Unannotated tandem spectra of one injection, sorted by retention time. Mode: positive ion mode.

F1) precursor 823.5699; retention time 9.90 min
115.0767 ... 4
117.0924 ... 3
175.1338 ... 3
233.1815 ... 5
284.8106 ... 4
332.2730 ... 2
467.3082 ... 2
563.3796 ... 3
583.8991 ... 2
728.4899 ... 2
737.5095 ... 2
782.2812 ... 2
816.0524 ... 2
823.5709 ... 100

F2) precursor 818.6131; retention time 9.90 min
115.0773 ... 15
117.0906 ... 32
161.1369 ... 14
175.1355 ... 23
203.1852 ... 30
233.1796 ... 20
234.1911 ... 16
269.2264 ... 40
277.2147 ... 26
331.2638 ... 100
332.2652 ... 21
429.2825 ... 16
699.9629 ... 16
818.6178 ... 52

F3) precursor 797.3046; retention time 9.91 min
175.1329 ... 57
233.1727 ... 54
467.3086 ... 54
496.3288 ... 58
525.3516 ... 56
563.3776 ... 59
583.3906 ... 49
612.4138 ... 47
612.9132 ... 50
641.4357 ... 48
679.4634 ... 52
737.4991 ... 54
795.5423 ... 52
797.2990 ... 100

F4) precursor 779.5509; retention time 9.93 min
117.0919 ... 9
175.1326 ... 11
244.1638 ... 4
389.2537 ... 7
447.2911 ... 7
467.3134 ... 4
493.6619 ... 3
554.8705 ... 4
563.3796 ... 6
583.3817 ... 4
621.4126 ... 4
679.4651 ... 4
737.5080 ... 6
779.5431 ... 100

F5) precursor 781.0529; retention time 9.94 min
117.0909 ... 5
175.1348 ... 5
233.1768 ... 8
505.3340 ... 4
525.8533 ... 3
737.5037 ... 4
779.5431 ... 100

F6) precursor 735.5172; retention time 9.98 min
89.0629 ... 1
117.0975 ... 1
175.1291 ... 1
244.1643 ... 1
271.2315 ... 1
284.8076 ... 1
313.1986 ... 1
389.2742 ... 1
525.3492 ... 1
604.7286 ... 1
625.3736 ... 1
641.9441 ... 1
730.4820 ... 1
735.5176 ... 100

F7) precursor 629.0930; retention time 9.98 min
351.2247 ... 7
371.2498 ... 7
389.2544 ... 18
429.2744 ... 6
447.2961 ... 14
448.2919 ... 10
467.3073 ... 10
467.8017 ... 6
505.3336 ... 12
506.3417 ... 7
563.3788 ... 18
564.3824 ... 13
621.4175 ... 12
629.0938 ... 100

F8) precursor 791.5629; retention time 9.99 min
117.0919 ... 79
157.1220 ... 45
175.1328 ... 100
233.1752 ... 77
389.2509 ... 44
438.2885 ... 45
447.2932 ... 66
467.3124 ... 43
505.3356 ... 88
554.3699 ... 46
563.3751 ... 65
621.4180 ... 60
679.4589 ... 60
737.5033 ... 60

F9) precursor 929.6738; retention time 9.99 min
115.0765 ... 39
157.1224 ... 42
175.1336 ... 63
313.1931 ... 49
390.2504 ... 41
447.2957 ... 100
505.3315 ... 82
563.3729 ... 45
621.4244 ... 49
679.4605 ... 58
737.4989 ... 96
738.5034 ... 63
795.5339 ... 56
796.5587 ... 56

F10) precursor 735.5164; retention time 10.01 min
175.1358 ... 2
331.2064 ... 2
417.2492 ... 2
505.3329 ... 2
547.3690 ... 3
571.3644 ... 3
614.3907 ... 2
670.4576 ... 3
679.4678 ... 3
683.4042 ... 2
692.9825 ... 2
702.5073 ... 2
705.2015 ... 3
735.5178 ... 100

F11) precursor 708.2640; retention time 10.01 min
651.2050 ... 13
652.1995 ... 4
653.2086 ... 6
667.2387 ... 100
667.7351 ... 7
668.2427 ... 49
668.7617 ... 4
669.2330 ... 56
670.2358 ... 11
671.2175 ... 9
685.2449 ... 5
686.2460 ... 4
687.2492 ... 5
708.2560 ... 4

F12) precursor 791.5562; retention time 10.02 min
117.0904 ... 85
175.1323 ... 100
233.1757 ... 90
291.2171 ... 57
389.2523 ... 63
447.2943 ... 73
496.3315 ... 75
505.3351 ... 78
563.3757 ... 97
612.4142 ... 55
621.4182 ... 90
641.4343 ... 57
679.4611 ... 71
737.5062 ... 88

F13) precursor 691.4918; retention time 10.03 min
172.0295 ... 1
175.1320 ... 2
177.0819 ... 1
187.0575 ... 1
190.9005 ... 2
192.0770 ... 1
261.1519 ... 1
518.3170 ... 1
525.3654 ... 1
613.4146 ... 1
615.4346 ... 1
689.2577 ... 1
689.4954 ... 1
691.4897 ... 100

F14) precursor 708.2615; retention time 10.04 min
333.0669 ... 4
433.1239 ... 5
651.2015 ... 11
667.2374 ... 100
667.7392 ... 4
668.2390 ... 46
668.7365 ... 3
669.2329 ... 41
670.2333 ... 7
671.2196 ... 6
685.2455 ... 11
686.2520 ... 4
687.2557 ... 4
708.2693 ... 7

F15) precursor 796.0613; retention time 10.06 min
117.0915 ... 97
233.1757 ... 100
409.2654 ... 71
438.2865 ... 75
447.2930 ... 73
467.3090 ... 100
496.3305 ... 82
525.3495 ... 82
554.3713 ... 74
563.3780 ... 92
612.4146 ... 68
621.4179 ... 74
641.4333 ... 73
737.5015 ... 79

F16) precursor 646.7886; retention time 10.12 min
117.0895 ... 29
313.1956 ... 32
371.2423 ... 38
389.2533 ... 46
447.2893 ... 100
448.2949 ... 36
467.3108 ... 69
505.3396 ... 79
554.8702 ... 27
563.3773 ... 49
578.5179 ... 49
583.3901 ... 39
621.4260 ... 77
622.4139 ... 42

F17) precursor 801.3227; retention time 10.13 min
115.0763 ... 32
117.0924 ... 100
175.1343 ... 92
233.1738 ... 45
234.1793 ... 31
429.2855 ... 30
438.2878 ... 27
505.3372 ... 64
621.4205 ... 33
641.4397 ... 29
679.4681 ... 27
795.5407 ... 27
797.5571 ... 54
797.7958 ... 42

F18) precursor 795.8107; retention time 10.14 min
175.1331 ... 63
233.1747 ... 77
438.2889 ... 84
447.2960 ... 75
467.3091 ... 73
496.3280 ... 87
505.3356 ... 67
525.3499 ... 100
554.3728 ... 90
563.3774 ... 67
583.3899 ... 76
612.4141 ... 75
641.4321 ... 78
737.5026 ... 77

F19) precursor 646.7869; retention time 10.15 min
117.0897 ... 31
313.2057 ... 28
389.2514 ... 75
409.2722 ... 29
409.7782 ... 22
438.2903 ... 29
447.2874 ... 46
448.2953 ... 29
496.3340 ... 25
505.3336 ... 59
563.3836 ... 57
576.4964 ... 43
621.4217 ... 100
622.4249 ... 40

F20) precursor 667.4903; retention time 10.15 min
176.0648 ... 3
233.1802 ... 3
273.1478 ... 3
283.2678 ... 3
307.2667 ... 3
311.2875 ... 3
415.1884 ... 4
551.3747 ... 3
563.3752 ... 3
579.3823 ... 4
622.0261 ... 11
623.0275 ... 3
665.2953 ... 4
667.4891 ... 100

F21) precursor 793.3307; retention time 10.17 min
117.0919 ... 87
175.1332 ... 97
233.1740 ... 86
438.2870 ... 90
447.2916 ... 86
467.3093 ... 89
505.3344 ... 94
525.3490 ... 86
554.3702 ... 100
563.3763 ... 83
583.3918 ... 74
621.4202 ... 79
641.4359 ... 75
737.4983 ... 74

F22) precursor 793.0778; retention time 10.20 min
117.0920 ... 77
175.1331 ... 100
233.1747 ... 92
438.2887 ... 78
447.2938 ... 95
467.3091 ... 77
496.3295 ... 90
525.3499 ... 75
554.3709 ... 86
563.3771 ... 89
583.3915 ... 82
612.4139 ... 85
621.4187 ... 88
737.5021 ... 80

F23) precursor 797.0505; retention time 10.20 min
438.2866 ... 50
447.2947 ... 42
467.3094 ... 36
496.3307 ... 46
505.3345 ... 36
525.3494 ... 40
554.3715 ... 51
583.3920 ... 47
612.4136 ... 38
641.4361 ... 42
670.4528 ... 38
699.4771 ... 38
795.5449 ... 50
797.0494 ... 100

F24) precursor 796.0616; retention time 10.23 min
117.0919 ... 76
175.1323 ... 80
233.1748 ... 84
438.2870 ... 81
447.2921 ... 79
467.3085 ... 85
496.3279 ... 95
505.3342 ... 77
525.3514 ... 100
554.3727 ... 96
563.3767 ... 73
583.3904 ... 79
621.4164 ... 80
699.4753 ... 72

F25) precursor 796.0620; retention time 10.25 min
117.0913 ... 65
175.1332 ... 75
438.2882 ... 75
447.2938 ... 66
467.3091 ... 77
496.3291 ... 80
525.3517 ... 100
554.3720 ... 71
563.3782 ... 64
583.3925 ... 68
612.4114 ... 68
641.4335 ... 69
679.4594 ... 59
737.5010 ... 69

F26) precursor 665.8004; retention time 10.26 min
136.0594 ... 33
204.0868 ... 26
244.1642 ... 27
331.2110 ... 36
389.2589 ... 49
409.2753 ... 28
438.2929 ... 70
447.2956 ... 95
466.3276 ... 37
496.3333 ... 26
505.3347 ... 43
563.3766 ... 79
621.4179 ... 100
622.4186 ... 29

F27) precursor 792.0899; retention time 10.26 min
117.0907 ... 86
175.1335 ... 100
233.1751 ... 98
389.2510 ... 51
447.2919 ... 84
467.3065 ... 52
496.3296 ... 67
505.3337 ... 69
525.3506 ... 66
563.3755 ... 70
583.3935 ... 67
621.4182 ... 67
679.4622 ... 61
737.5030 ... 63

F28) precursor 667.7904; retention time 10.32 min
175.1346 ... 13
389.2567 ... 14
429.2832 ... 9
447.2999 ... 14
467.3097 ... 9
467.8137 ... 11
495.3299 ... 9
496.3246 ... 7
505.3319 ... 16
525.3538 ... 14
563.3768 ... 8
574.3798 ... 6
621.4147 ... 14
667.7869 ... 100

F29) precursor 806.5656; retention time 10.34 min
115.0768 ... 58
117.0917 ... 63
175.1350 ... 72
233.1749 ... 100
255.1591 ... 49
447.2911 ... 49
496.3299 ... 50
583.8940 ... 50
605.4119 ... 60
679.4576 ... 54
692.9665 ... 50
699.4803 ... 52
737.4963 ... 77
795.5491 ... 69

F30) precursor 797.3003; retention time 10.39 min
409.2665 ... 76
438.2878 ... 73
447.2921 ... 68
467.3085 ... 74
496.3296 ... 85
525.3508 ... 70
554.3732 ... 86
583.3920 ... 82
583.8953 ... 55
612.4135 ... 65
612.9158 ... 57
641.4337 ... 68
670.9538 ... 59
797.2991 ... 100

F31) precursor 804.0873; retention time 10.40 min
117.0924 ... 100
175.1355 ... 49
233.1739 ... 62
291.2157 ... 42
409.2735 ... 33
467.3133 ... 35
525.3513 ... 47
554.3664 ... 48
554.8718 ... 32
583.3929 ... 49
679.4678 ... 33
699.4760 ... 48
737.5063 ... 33
795.5384 ... 36

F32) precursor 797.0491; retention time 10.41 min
438.2872 ... 44
447.2931 ... 38
467.3076 ... 53
496.3306 ... 44
496.8320 ... 37
505.3351 ... 40
525.3510 ... 48
554.3707 ... 59
583.3935 ... 44
612.4118 ... 45
641.4345 ... 47
670.4568 ... 37
737.5018 ... 38
797.0477 ... 100

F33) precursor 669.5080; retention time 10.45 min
115.0786 ... 2
184.8894 ... 1
184.9820 ... 2
284.2252 ... 1
287.0444 ... 1
310.2836 ... 3
316.0308 ... 1
340.7812 ... 2
469.3304 ... 1
557.3864 ... 1
622.0324 ... 1
667.4567 ... 2
667.7847 ... 2
669.5062 ... 100

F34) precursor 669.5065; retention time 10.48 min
121.0645 ... 7
141.0551 ... 9
143.0914 ... 9
150.0834 ... 7
178.9029 ... 6
183.1008 ... 6
190.9000 ... 6
210.8835 ... 7
216.9285 ... 7
311.8400 ... 9
438.2989 ... 9
635.4487 ... 8
648.4524 ... 10
669.5062 ... 100

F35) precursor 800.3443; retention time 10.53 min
115.0770 ... 8
175.1358 ... 12
233.1748 ... 8
389.2581 ... 8
447.2918 ... 9
563.3715 ... 11
796.5449 ... 37
796.7986 ... 59
797.0460 ... 100
797.3005 ... 91
797.5481 ... 38
797.8030 ... 24
798.0493 ... 8
798.2932 ... 9

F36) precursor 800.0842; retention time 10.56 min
117.0917 ... 9
175.1330 ... 9
389.2533 ... 6
554.8622 ... 6
563.3703 ... 6
583.8881 ... 6
621.4193 ... 7
738.5067 ... 6
796.5494 ... 34
796.7979 ... 75
797.0494 ... 100
797.2986 ... 69
797.5474 ... 40
797.8004 ... 22

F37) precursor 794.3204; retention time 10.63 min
175.1330 ... 94
233.1754 ... 96
438.2876 ... 96
447.2932 ... 83
467.3095 ... 100
496.3300 ... 94
505.3341 ... 97
525.3510 ... 85
554.3735 ... 99
563.3777 ... 83
583.3929 ... 93
612.4158 ... 86
679.4602 ... 84
737.5040 ... 86

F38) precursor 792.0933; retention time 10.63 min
117.0919 ... 64
175.1333 ... 100
186.1248 ... 62
233.1749 ... 97
438.2888 ... 62
447.2910 ... 72
467.3086 ... 65
496.3288 ... 79
505.3360 ... 81
563.3749 ... 81
583.3920 ... 63
621.4179 ... 70
679.4620 ... 67
737.5048 ... 74

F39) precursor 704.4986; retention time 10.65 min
157.1231 ... 43
175.1309 ... 52
389.2552 ... 83
409.7722 ... 49
447.2928 ... 91
467.3018 ... 49
505.3369 ... 100
554.3640 ... 63
563.3854 ... 78
583.3889 ... 38
612.4189 ... 38
621.4144 ... 58
641.4328 ... 52
679.4523 ... 75

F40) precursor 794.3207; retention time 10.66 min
175.1324 ... 77
233.1756 ... 72
409.2668 ... 74
438.2879 ... 84
447.2932 ... 82
467.3093 ... 71
496.3290 ... 75
525.3493 ... 100
554.3720 ... 70
563.3752 ... 68
583.3917 ... 74
612.4125 ... 69
641.4352 ... 71
737.5035 ... 70

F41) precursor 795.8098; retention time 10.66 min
175.1329 ... 76
186.1243 ... 72
233.1751 ... 71
409.2653 ... 66
438.2882 ... 87
447.2929 ... 66
467.3091 ... 80
496.3285 ... 93
505.3336 ... 68
525.3516 ... 72
554.3716 ... 100
583.3927 ... 68
612.4127 ... 66
641.4357 ... 66

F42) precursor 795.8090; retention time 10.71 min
175.1327 ... 73
233.1743 ... 72
409.2679 ... 81
438.2875 ... 73
447.2940 ... 78
467.3076 ... 91
505.3333 ... 89
525.3505 ... 100
554.3698 ... 92
583.3911 ... 85
612.4131 ... 89
641.4345 ... 84
670.4548 ... 71
737.5030 ... 72

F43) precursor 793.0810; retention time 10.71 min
117.0913 ... 85
175.1330 ... 89
186.1239 ... 79
233.1753 ... 99
447.2932 ... 84
467.3069 ... 82
496.3289 ... 76
505.3354 ... 90
525.3492 ... 83
554.3707 ... 100
563.3765 ... 75
612.4120 ... 80
679.4601 ... 78
737.5011 ... 82

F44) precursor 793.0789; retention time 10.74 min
117.0915 ... 77
175.1323 ... 66
233.1749 ... 100
409.2661 ... 67
447.2935 ... 85
467.3080 ... 79
496.3283 ... 78
505.3345 ... 89
525.3500 ... 79
554.3708 ... 89
563.3758 ... 81
583.3925 ... 79
621.4191 ... 73
737.5024 ... 86

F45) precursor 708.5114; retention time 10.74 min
439.2052 ... 23
495.2658 ... 72
496.2694 ... 23
551.3262 ... 100
552.3342 ... 28
553.3370 ... 7
607.3920 ... 73
608.3926 ... 28
609.3964 ... 8
663.4548 ... 44
664.4556 ... 23
665.4592 ... 4
706.4841 ... 11
706.8171 ... 5

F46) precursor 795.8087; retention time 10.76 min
233.1751 ... 81
438.2864 ... 73
447.2933 ... 89
467.3072 ... 82
496.3293 ... 81
505.3349 ... 94
525.3494 ... 90
554.3713 ... 79
563.3759 ... 73
583.3946 ... 100
612.4120 ... 88
641.4319 ... 80
670.4535 ... 89
737.5021 ... 85

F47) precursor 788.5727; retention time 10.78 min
115.0757 ... 30
117.0918 ... 74
175.1320 ... 100
233.1745 ... 85
291.2162 ... 39
389.2520 ... 35
447.2920 ... 36
467.3047 ... 26
505.3335 ... 61
554.3742 ... 26
563.3777 ... 57
621.4182 ... 59
679.4594 ... 51
737.5063 ... 42

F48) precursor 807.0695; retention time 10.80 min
117.0902 ... 100
157.1210 ... 33
175.1339 ... 91
233.1747 ... 87
409.2646 ... 36
438.2873 ... 31
447.2917 ... 48
496.3352 ... 29
505.3284 ... 37
554.3732 ... 37
641.4397 ... 33
679.4592 ... 38
737.5024 ... 35
795.5450 ... 43

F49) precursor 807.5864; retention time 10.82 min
115.0765 ... 39
117.0911 ... 100
175.1317 ... 83
233.1765 ... 70
409.2699 ... 38
438.2859 ... 39
447.2925 ... 79
496.3257 ... 47
505.3329 ... 63
525.3508 ... 37
563.3759 ... 47
621.4114 ... 36
679.4542 ... 53
737.5080 ... 37

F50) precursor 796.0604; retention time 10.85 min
175.1333 ... 71
409.2656 ... 69
438.2868 ... 69
447.2917 ... 80
496.3282 ... 87
505.3343 ... 84
525.3492 ... 100
554.3699 ... 84
563.3774 ... 68
583.3914 ... 72
612.4123 ... 80
641.4329 ... 67
679.4594 ... 79
737.5021 ... 87

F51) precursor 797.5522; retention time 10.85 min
409.2667 ... 83
438.2876 ... 99
447.2942 ... 78
467.3098 ... 86
496.3284 ... 92
505.3345 ... 72
525.3505 ... 83
554.3729 ... 77
583.3914 ... 100
612.4138 ... 88
612.9152 ... 69
641.4357 ... 76
679.4630 ... 67
699.4761 ... 77

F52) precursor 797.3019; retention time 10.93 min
409.2661 ... 66
438.2877 ... 83
447.2931 ... 67
467.3082 ... 93
496.3282 ... 82
525.3484 ... 98
554.3688 ... 100
583.3918 ... 92
583.8926 ... 65
612.4149 ... 73
641.4343 ... 98
670.4570 ... 83
795.5496 ... 72
797.2985 ... 89

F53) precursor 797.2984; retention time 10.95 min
438.2862 ... 93
447.2926 ... 80
467.3071 ... 82
496.3268 ... 99
505.3336 ... 73
525.3505 ... 83
554.3693 ... 92
583.3929 ... 93
612.4151 ... 79
641.4365 ... 74
670.4576 ... 73
737.5012 ... 72
795.5400 ... 71
797.2974 ... 100

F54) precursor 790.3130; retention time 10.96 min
117.0921 ... 61
157.1210 ... 46
175.1325 ... 78
186.1241 ... 35
233.1754 ... 100
291.2164 ... 42
447.2935 ... 80
496.3292 ... 36
505.3352 ... 72
554.3718 ... 37
563.3760 ... 70
621.4185 ... 70
679.4639 ... 57
737.5084 ... 74

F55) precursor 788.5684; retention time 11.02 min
115.0774 ... 40
117.0921 ... 76
157.1220 ... 24
175.1328 ... 68
233.1743 ... 100
291.2163 ... 40
447.2929 ... 44
505.3365 ... 50
563.3793 ... 36
583.3882 ... 23
621.4194 ... 54
670.9492 ... 24
679.4603 ... 34
737.5039 ... 44

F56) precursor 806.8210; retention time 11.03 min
117.0890 ... 46
175.1343 ... 100
233.1763 ... 77
389.2520 ... 40
447.2906 ... 52
496.3309 ... 45
525.3471 ... 43
554.3731 ... 41
563.3762 ... 52
641.4282 ... 42
641.9333 ... 40
679.4576 ... 58
699.4722 ... 40
737.5056 ... 45

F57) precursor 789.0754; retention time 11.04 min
115.0768 ... 21
117.0918 ... 100
175.1321 ... 73
233.1754 ... 49
291.2154 ... 19
389.2536 ... 28
447.2932 ... 27
505.3346 ... 40
525.3505 ... 22
563.3774 ... 33
583.3923 ... 22
621.4184 ... 25
679.4575 ... 40
737.5028 ... 44

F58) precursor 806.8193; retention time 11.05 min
117.0908 ... 100
175.1328 ... 95
233.1743 ... 99
291.2167 ... 53
389.2491 ... 56
447.2947 ... 44
505.3315 ... 95
554.3696 ... 43
563.3801 ... 50
583.3889 ... 59
621.4162 ... 54
679.4614 ... 77
737.5084 ... 56
795.5505 ... 48

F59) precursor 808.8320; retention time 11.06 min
117.0924 ... 72
175.1314 ... 100
233.1755 ... 84
291.2154 ... 43
447.2978 ... 57
496.3273 ... 46
505.3351 ... 48
563.3782 ... 84
621.4141 ... 63
679.4625 ... 41
699.9834 ... 47
737.5004 ... 45
795.5502 ... 48
796.5432 ... 44

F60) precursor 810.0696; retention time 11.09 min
117.0906 ... 100
175.1326 ... 94
233.1741 ... 75
291.2133 ... 50
447.2952 ... 60
505.3342 ... 70
525.3486 ... 48
563.3778 ... 74
583.3898 ... 56
612.4131 ... 55
621.4196 ... 48
679.4565 ... 65
796.5515 ... 48
808.0513 ... 60

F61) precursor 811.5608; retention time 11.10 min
117.0919 ... 48
175.1339 ... 66
233.1745 ... 58
438.2874 ... 38
447.2914 ... 41
467.3056 ... 37
554.3682 ... 51
563.3788 ... 48
583.3912 ... 44
641.4363 ... 53
679.4575 ... 45
795.5425 ... 39
796.7917 ... 40
811.5605 ... 100

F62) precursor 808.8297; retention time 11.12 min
117.0902 ... 83
175.1327 ... 99
233.1758 ... 100
389.2487 ... 58
447.2930 ... 60
467.3068 ... 55
505.3326 ... 64
563.3734 ... 52
583.3964 ... 58
612.4130 ... 54
621.4186 ... 53
679.4609 ... 63
737.4984 ... 58
795.5420 ... 64

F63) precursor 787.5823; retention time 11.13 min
115.0740 ... 34
117.0902 ... 100
175.1352 ... 52
195.1514 ... 22
233.1749 ... 55
291.2159 ... 26
389.2487 ... 31
447.2987 ... 35
496.3249 ... 34
505.3343 ... 37
563.3748 ... 30
621.4164 ... 59
641.4326 ... 21
679.4593 ... 37

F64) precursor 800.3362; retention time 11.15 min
175.1305 ... 19
233.1744 ... 19
380.2495 ... 12
389.2418 ... 13
554.3742 ... 13
670.4504 ... 12
795.5397 ... 14
796.5430 ... 33
796.7971 ... 100
797.0499 ... 87
797.2991 ... 90
797.5480 ... 43
797.8025 ... 18
798.0460 ... 20

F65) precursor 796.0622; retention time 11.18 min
117.0907 ... 68
175.1335 ... 92
233.1761 ... 76
389.2520 ... 64
447.2924 ... 76
467.3087 ... 65
496.3300 ... 83
505.3362 ... 100
525.3501 ... 77
554.3728 ... 74
612.4114 ... 73
621.4171 ... 66
679.4593 ... 75
737.5019 ... 84

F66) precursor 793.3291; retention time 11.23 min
117.0922 ... 62
175.1326 ... 100
233.1749 ... 85
389.2504 ... 56
447.2897 ... 74
467.3103 ... 58
505.3364 ... 78
554.3688 ... 55
563.3760 ... 78
583.3908 ... 61
612.4095 ... 51
621.4175 ... 76
679.4606 ... 59
737.5036 ... 67

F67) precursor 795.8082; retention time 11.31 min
117.0920 ... 67
175.1327 ... 100
233.1754 ... 77
447.2949 ... 96
467.3108 ... 78
496.3284 ... 95
505.3353 ... 88
525.3510 ... 74
554.3680 ... 66
563.3762 ... 87
621.4175 ... 88
670.4545 ... 63
679.4586 ... 65
737.5037 ... 80

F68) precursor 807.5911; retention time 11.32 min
117.0904 ... 63
175.1330 ... 100
186.1243 ... 46
233.1756 ... 82
291.2141 ... 48
438.2862 ... 53
447.2935 ... 91
505.3350 ... 67
525.3505 ... 54
563.3813 ... 51
612.4152 ... 48
679.4608 ... 56
737.5017 ... 64
795.5408 ... 55

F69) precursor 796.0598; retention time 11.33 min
117.0915 ... 88
175.1326 ... 78
233.1758 ... 86
447.2915 ... 100
467.3074 ... 79
496.3283 ... 88
505.3329 ... 99
525.3512 ... 97
554.3697 ... 89
563.3782 ... 76
583.3959 ... 88
621.4172 ... 96
679.4589 ... 82
737.5063 ... 82

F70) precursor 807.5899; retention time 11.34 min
117.0914 ... 92
175.1342 ... 100
233.1755 ... 92
447.2942 ... 73
496.3330 ... 74
505.3347 ... 88
554.3704 ... 69
563.3804 ... 67
583.3922 ... 61
612.4100 ... 63
621.4170 ... 69
679.4584 ... 65
737.5028 ... 85
795.5469 ... 75

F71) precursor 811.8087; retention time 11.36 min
117.0921 ... 86
175.1314 ... 100
233.1747 ... 89
389.2501 ... 90
438.2848 ... 70
447.2925 ... 85
496.3307 ... 80
525.3439 ... 79
621.4156 ... 71
728.4955 ... 71
737.5004 ... 70
795.5415 ... 76
796.5543 ... 77
811.8089 ... 99

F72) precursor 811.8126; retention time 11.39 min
117.0909 ... 77
233.1748 ... 70
389.2508 ... 72
447.2940 ... 82
467.3116 ... 79
505.3323 ... 69
525.3505 ... 93
554.3729 ... 60
563.3783 ... 60
583.3917 ... 74
612.4102 ... 64
679.4651 ... 66
795.5400 ... 80
811.8068 ... 100

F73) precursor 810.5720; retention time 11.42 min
117.0905 ... 72
175.1332 ... 84
233.1747 ... 72
447.2927 ... 81
467.3134 ... 61
505.3375 ... 87
525.3505 ... 63
554.3704 ... 90
563.3763 ... 100
583.3912 ... 66
621.4140 ... 70
679.4553 ... 73
737.5004 ... 66
795.5402 ... 66

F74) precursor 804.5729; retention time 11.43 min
115.0740 ... 26
117.0925 ... 48
157.1231 ... 28
175.1325 ... 87
233.1757 ... 100
291.2173 ... 41
389.2500 ... 37
438.2860 ... 26
447.2925 ... 28
505.3339 ... 38
563.3746 ... 36
621.4236 ... 35
622.4179 ... 26
679.4637 ... 42

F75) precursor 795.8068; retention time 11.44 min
117.0909 ... 100
175.1322 ... 90
233.1763 ... 80
447.2894 ... 99
467.3076 ... 65
496.3307 ... 75
505.3379 ... 84
554.3710 ... 75
563.3791 ... 79
612.4117 ... 71
621.4161 ... 68
641.4369 ... 70
679.4601 ... 90
737.5021 ... 83

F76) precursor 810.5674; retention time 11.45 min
117.0906 ... 96
175.1329 ... 100
233.1754 ... 92
447.2931 ... 71
496.3289 ... 74
505.3370 ... 67
554.3728 ... 75
563.3757 ... 75
583.3888 ... 68
612.4138 ... 64
621.4180 ... 68
679.4592 ... 50
737.5025 ... 70
795.5402 ... 68

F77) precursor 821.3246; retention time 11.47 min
117.0919 ... 94
157.1239 ... 48
175.1330 ... 69
186.1248 ... 47
233.1780 ... 100
255.1546 ... 50
291.2163 ... 57
389.2534 ... 40
467.3029 ... 40
496.3294 ... 41
505.3349 ... 52
563.3789 ... 42
641.9308 ... 46
679.4659 ... 46

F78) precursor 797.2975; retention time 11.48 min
233.1739 ... 90
409.2648 ... 76
438.2875 ... 90
447.2942 ... 74
467.3070 ... 96
496.3279 ... 72
554.3693 ... 76
563.3803 ... 88
583.3928 ... 74
583.8928 ... 72
641.4374 ... 78
679.4573 ... 77
795.5411 ... 98
797.2924 ... 100

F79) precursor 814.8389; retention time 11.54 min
97.0675 ... 14
175.1363 ... 16
233.1763 ... 21
389.2514 ... 16
563.3710 ... 13
621.4114 ... 13
796.7934 ... 13
797.0449 ... 14
811.0539 ... 24
811.3051 ... 62
811.5577 ... 100
811.8102 ... 39
812.0521 ... 28
812.3028 ... 19

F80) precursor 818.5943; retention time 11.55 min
115.0750 ... 45
117.0912 ... 90
157.1237 ... 48
175.1329 ... 100
233.1743 ... 94
291.2132 ... 39
447.2965 ... 33
505.3305 ... 56
525.3442 ... 40
563.3712 ... 37
634.4246 ... 34
670.9527 ... 39
699.4718 ... 33
737.4974 ... 36

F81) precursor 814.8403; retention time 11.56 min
115.0750 ... 26
175.1339 ... 31
233.1793 ... 22
447.2952 ... 21
563.3713 ... 25
737.5155 ... 21
795.5362 ... 27
796.7867 ... 25
811.0453 ... 41
811.3076 ... 65
811.5577 ... 100
811.8145 ... 90
812.0602 ... 56
812.3093 ... 42

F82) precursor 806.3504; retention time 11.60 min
117.0915 ... 77
157.1220 ... 39
175.1330 ... 90
233.1755 ... 100
291.2160 ... 45
389.2502 ... 38
447.2904 ... 60
505.3344 ... 60
563.3777 ... 70
612.4125 ... 42
621.4166 ... 54
679.4586 ... 44
737.5029 ... 49
795.5418 ... 49

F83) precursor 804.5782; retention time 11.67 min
115.0742 ... 30
117.0898 ... 76
157.1210 ... 27
175.1325 ... 100
233.1737 ... 71
389.2534 ... 25
505.3345 ... 37
563.3766 ... 41
621.4162 ... 40
641.4387 ... 24
679.4584 ... 37
737.5050 ... 27
795.5421 ... 37
796.5482 ... 22

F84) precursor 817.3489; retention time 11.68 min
115.0769 ... 36
117.0923 ... 58
157.1246 ... 25
175.1323 ... 58
233.1751 ... 100
291.2173 ... 39
389.2525 ... 27
505.3360 ... 31
621.4124 ... 41
670.4603 ... 24
679.4556 ... 27
699.4754 ... 19
737.4960 ... 21
795.5527 ... 39

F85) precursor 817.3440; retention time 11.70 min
115.0747 ... 22
117.0900 ... 50
175.1326 ... 100
233.1741 ... 68
291.2179 ... 32
313.2034 ... 25
389.2479 ... 31
429.2862 ... 22
447.2921 ... 45
505.3318 ... 22
554.3679 ... 20
576.3784 ... 20
583.3945 ... 24
796.5372 ... 20

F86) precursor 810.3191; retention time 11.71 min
117.0909 ... 84
175.1319 ... 96
233.1749 ... 100
438.2872 ... 74
447.2949 ... 70
467.3087 ... 63
496.3287 ... 66
505.3321 ... 84
525.3533 ... 61
554.3681 ... 70
563.3795 ... 66
621.4158 ... 78
679.4600 ... 78
795.5469 ... 70

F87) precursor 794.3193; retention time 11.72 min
117.0912 ... 96
175.1335 ... 100
186.1250 ... 51
233.1733 ... 67
389.2475 ... 45
409.2636 ... 48
447.2929 ... 83
467.3087 ... 44
467.8085 ... 51
505.3371 ... 58
563.3755 ... 55
612.4092 ... 47
679.4639 ... 69
737.5008 ... 46

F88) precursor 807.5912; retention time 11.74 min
117.0921 ... 88
175.1328 ... 100
233.1748 ... 88
389.2503 ... 60
447.2944 ... 73
467.3089 ... 44
505.3355 ... 81
525.3512 ... 56
563.3746 ... 70
583.3947 ... 46
621.4181 ... 54
679.4601 ... 68
737.5030 ... 65
795.5433 ... 70

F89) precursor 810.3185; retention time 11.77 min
117.0916 ... 89
175.1323 ... 100
233.1757 ... 82
447.2922 ... 78
467.3082 ... 65
496.3274 ... 66
505.3332 ... 73
525.3491 ... 67
554.3691 ... 58
583.3897 ... 61
612.9148 ... 55
679.4607 ... 70
737.5048 ... 63
795.5435 ... 71

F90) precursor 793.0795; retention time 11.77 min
117.0920 ... 87
175.1326 ... 66
233.1754 ... 100
389.2514 ... 39
447.2922 ... 55
467.3061 ... 45
505.3329 ... 71
525.3502 ... 43
563.3787 ... 63
612.4080 ... 40
612.9146 ... 43
621.4211 ... 58
679.4556 ... 88
737.4999 ... 59

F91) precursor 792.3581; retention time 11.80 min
117.0903 ... 95
157.1195 ... 40
175.1321 ... 85
233.1742 ... 100
389.2542 ... 50
429.2835 ... 42
447.2915 ... 49
467.3127 ... 60
505.3348 ... 63
563.3755 ... 94
621.4212 ... 58
670.4487 ... 47
679.4571 ... 73
737.5029 ... 52

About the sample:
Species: Mus musculus
Mass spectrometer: impact
Sample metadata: health: healthy; extract: methanol-water (1:1); method: C18 RP-UHPLC, Bruker Maxis Impact, positive ESI; material: caecum tissue
Data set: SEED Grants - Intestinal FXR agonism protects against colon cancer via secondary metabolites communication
